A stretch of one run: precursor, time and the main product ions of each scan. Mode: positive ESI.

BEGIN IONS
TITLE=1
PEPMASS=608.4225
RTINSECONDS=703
608.4195 100
606.5574 13
605.4696 13
322.3433 9
317.0581 9
199.1381 9
170.1655 8
109.1000 8
97.0991 8
95.0861 8
END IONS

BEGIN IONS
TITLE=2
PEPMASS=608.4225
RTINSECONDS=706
608.4236 100
592.5252 5
367.0385 5
313.2780 6
299.2050 7
283.2658 8
228.1658 5
184.8832 6
109.0979 5
90.9717 5
END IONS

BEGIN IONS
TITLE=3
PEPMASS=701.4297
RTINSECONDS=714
647.4279 11
647.3713 22
646.3693 43
645.3697 100
631.4929 12
569.3345 8
440.2038 8
439.2178 8
184.0730 50
180.1826 7
END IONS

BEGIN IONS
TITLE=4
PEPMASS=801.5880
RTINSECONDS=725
801.5829 71
799.5712 100
744.5377 20
709.3973 20
510.9958 20
398.2639 21
355.2074 20
227.1279 19
199.1465 20
184.0751 93
END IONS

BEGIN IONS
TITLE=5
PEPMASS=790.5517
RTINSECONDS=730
788.6217 38
788.5591 24
787.6024 56
786.6046 14
650.5300 14
649.5212 15
490.3858 16
489.2419 14
344.2308 14
184.0716 100
END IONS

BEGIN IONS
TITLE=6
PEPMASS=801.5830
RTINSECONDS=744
801.5924 100
799.6179 21
799.5826 20
798.5576 27
797.6047 26
662.5958 22
324.9523 20
227.1569 20
184.0717 21
146.9803 20
END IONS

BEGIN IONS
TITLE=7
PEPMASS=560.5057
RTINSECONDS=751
560.5074 100
558.4803 12
558.4415 10
557.6103 10
503.2890 10
488.8297 9
433.1783 11
380.8774 11
323.1620 12
262.1400 12
END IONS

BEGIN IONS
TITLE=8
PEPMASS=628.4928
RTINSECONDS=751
625.3071 15
571.3773 15
562.5112 28
561.5071 46
560.5051 100
560.3267 20
333.1436 15
253.9592 15
211.2450 15
131.0796 15
END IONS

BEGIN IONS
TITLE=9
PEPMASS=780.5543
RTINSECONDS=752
780.5592 56
721.4941 46
597.4836 100
507.3701 28
483.3735 37
465.3627 32
297.0990 42
279.0837 41
184.0703 29
146.9781 73
END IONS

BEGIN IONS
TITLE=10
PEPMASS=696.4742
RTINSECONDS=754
694.6310 16
639.4837 14
575.5062 14
561.5085 79
560.5010 100
271.1984 16
215.1769 14
184.0755 14
158.9617 16
109.1081 14
END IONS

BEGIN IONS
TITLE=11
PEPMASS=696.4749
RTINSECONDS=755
694.7181 10
694.6359 30
640.4819 11
639.4962 10
561.5114 44
560.5027 100
549.4986 11
540.0801 11
181.0567 16
177.1064 10
END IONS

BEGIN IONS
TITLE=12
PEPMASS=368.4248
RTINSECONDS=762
368.4261 100
325.3238 13
324.3257 38
237.0262 14
186.8908 14
153.0746 17
144.0908 12
140.0792 12
117.0615 12
104.0049 15
END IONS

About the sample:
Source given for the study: Homo sapiens
MS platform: maXis
Preparation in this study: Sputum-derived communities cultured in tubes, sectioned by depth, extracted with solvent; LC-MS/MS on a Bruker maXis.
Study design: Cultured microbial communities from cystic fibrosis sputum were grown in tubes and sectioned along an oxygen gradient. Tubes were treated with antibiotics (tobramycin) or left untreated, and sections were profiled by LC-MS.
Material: sputum culture section
Treatment: tobramycin
Dataset: 3D WinCF Tubes
Keywords: cystic fibrosis
